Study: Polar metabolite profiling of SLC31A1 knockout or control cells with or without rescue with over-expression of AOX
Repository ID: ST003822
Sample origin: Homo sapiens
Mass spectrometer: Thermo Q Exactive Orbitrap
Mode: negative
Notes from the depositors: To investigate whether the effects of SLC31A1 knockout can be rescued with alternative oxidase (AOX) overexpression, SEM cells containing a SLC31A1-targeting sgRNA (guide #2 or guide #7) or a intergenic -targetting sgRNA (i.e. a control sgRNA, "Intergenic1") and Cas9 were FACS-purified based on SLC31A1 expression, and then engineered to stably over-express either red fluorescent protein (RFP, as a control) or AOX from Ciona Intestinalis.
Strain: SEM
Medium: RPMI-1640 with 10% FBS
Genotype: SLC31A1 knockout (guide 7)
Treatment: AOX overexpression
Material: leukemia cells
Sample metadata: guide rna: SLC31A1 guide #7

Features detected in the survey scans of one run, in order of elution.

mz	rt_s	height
128.035	15	4.1e5
80.965	15	3.9e5
145.014	15	3.0e5
145.014	25	2.8e5
80.965	26	4.8e5
91.022	42	3.7e5
89.025	42	3.3e5
80.965	43	4.3e5
128.035	43	4.2e5
129.020	45	4.0e5
145.015	45	3.3e5
121.030	45	3.3e5
80.965	56	4.2e5
91.022	64	3.5e5
80.965	67	4.5e5
129.020	71	3.7e5
145.014	71	3.0e5
865.510	87	7.3e4
747.522	89	3.5e5
484.306	89	3.0e5
534.303	89	9.6e4
655.309	90	3.1e5
626.274	90	2.0e5
434.310	90	9.0e4
788.552	90	1.4e6
883.542	90	7.7e5
834.534	90	4.3e5
836.552	90	3.9e5
838.568	90	3.7e5
861.558	90	3.1e5
760.520	90	3.1e5
810.534	90	2.5e5
812.550	90	2.4e5
857.526	90	1.7e5
911.572	90	1.7e5
393.770	90	1.5e5
775.555	90	1.4e5
98.398	90	1.2e5
909.556	90	8.6e4
339.201	91	2.8e5
697.296	91	7.8e4
654.305	92	1.3e6
311.169	92	1.0e6
325.185	92	9.1e5
297.154	92	4.7e5
284.260	92	4.5e5
117.019	92	3.2e5
786.536	92	3.2e5
312.291	92	2.7e5
328.287	92	2.3e5
656.311	92	8.1e4
506.980	93	1.7e5
454.969	93	1.7e6
347.035	93	1.7e6
265.029	93	1.2e6
180.013	93	9.1e5
275.980	93	8.4e5
766.547	93	7.9e5
420.034	93	6.2e5
764.530	93	5.2e5
750.552	93	4.7e5
722.518	93	4.7e5
391.025	93	4.7e5
447.136	93	4.6e5
748.534	93	3.9e5
742.543	93	3.1e5
485.992	93	3.1e5
305.019	93	2.9e5
185.969	93	2.5e5
383.000	93	2.5e5
105.751	93	2.5e5
179.017	93	2.4e5
94.114	93	2.4e5
94.753	93	2.3e5
269.249	93	2.1e5
410.979	93	2.1e5
289.980	93	2.0e5
337.013	93	1.8e5
388.061	93	1.7e5
738.512	93	1.6e5
334.002	93	1.5e5
248.080	93	1.5e5
341.061	93	1.4e5
282.280	93	1.4e5
229.987	93	1.3e5
536.505	93	1.2e5
859.539	93	1.2e5
714.513	93	1.2e5
230.995	93	1.1e5
106.995	93	1.1e5
289.024	93	9.4e4
294.982	93	8.5e4
416.948	93	8.0e4
164.018	93	8.0e4
364.988	94	1.5e6
276.988	94	8.6e5
260.993	94	5.1e5
259.984	94	4.3e5
281.249	94	3.7e5
290.991	94	2.0e5
257.990	94	1.7e5
423.226	94	1.6e5
224.003	94	4.3e5
151.981	94	3.2e5
336.328	94	2.1e5
318.999	94	1.9e5
210.041	94	1.4e5
135.986	94	1.4e5
257.982	94	1.2e5
408.981	96	8.6e5
868.579	96	6.2e5
870.593	96	5.0e5
227.202	96	4.2e5
212.003	96	4.2e5
798.255	96	3.2e5
168.966	96	2.9e5
842.563	96	2.8e5
866.563	96	1.6e5
379.208	96	1.5e5
768.558	96	1.4e5
854.600	96	1.3e5
239.129	96	1.2e5
316.011	96	1.1e5
363.978	96	1.1e5
253.217	96	7.7e4
293.176	97	1.7e6
274.003	97	2.3e5
309.171	97	7.5e5
818.561	97	6.5e5
393.023	97	1.8e5
241.218	97	1.7e5
790.531	97	1.3e5
804.582	97	9.1e4
332.975	97	8.7e4
182.028	97	8.1e4
698.562	99	1.1e5
871.598	99	2.2e5
239.060	99	1.7e5
223.029	99	1.4e5
265.145	99	1.3e5
226.181	99	9.4e4
223.134	99	8.8e4
251.166	100	7.7e4
792.545	100	1.0e6
844.578	100	3.4e5
253.181	100	2.8e5
185.155	100	1.6e5
269.140	100	1.5e5
806.561	100	1.4e5
154.996	100	1.3e5
528.273	100	1.3e5
778.567	100	1.3e5
205.160	100	1.2e5
828.580	100	1.0e5
213.186	100	9.7e4
856.614	100	9.5e4
288.045	100	8.3e4
836.552	100	7.8e4
91.178	100	7.3e4
846.595	102	1.2e6
763.567	102	7.2e5
849.613	102	2.7e5
872.607	102	1.5e5
258.008	102	1.4e5
716.528	102	1.2e5
112.999	102	9.7e4
861.620	102	8.6e4
480.310	103	7.5e4
154.996	103	1.0e5
761.552	103	9.7e4
113.024	103	8.6e4
699.501	103	8.3e4
786.535	103	7.8e4
138.002	105	5.8e5
860.616	105	1.6e5
140.018	105	1.4e5
498.289	105	1.3e5
124.023	105	1.2e5
379.040	105	1.1e5
239.140	105	7.3e4
584.359	106	1.3e5
334.096	106	1.2e5
426.990	107	1.3e5
423.074	107	1.0e5
422.768	108	1.0e5
776.564	108	9.2e4
795.564	108	7.6e4
114.020	108	7.3e4
548.966	109	4.4e5
550.962	109	2.1e5
349.978	109	1.8e5
350.985	109	1.7e5
456.973	110	2.4e5
422.921	110	8.1e4
289.102	111	2.3e5
458.971	111	1.1e5
556.328	111	7.3e4
549.960	112	7.5e5
333.092	112	6.8e5
503.973	112	1.2e5
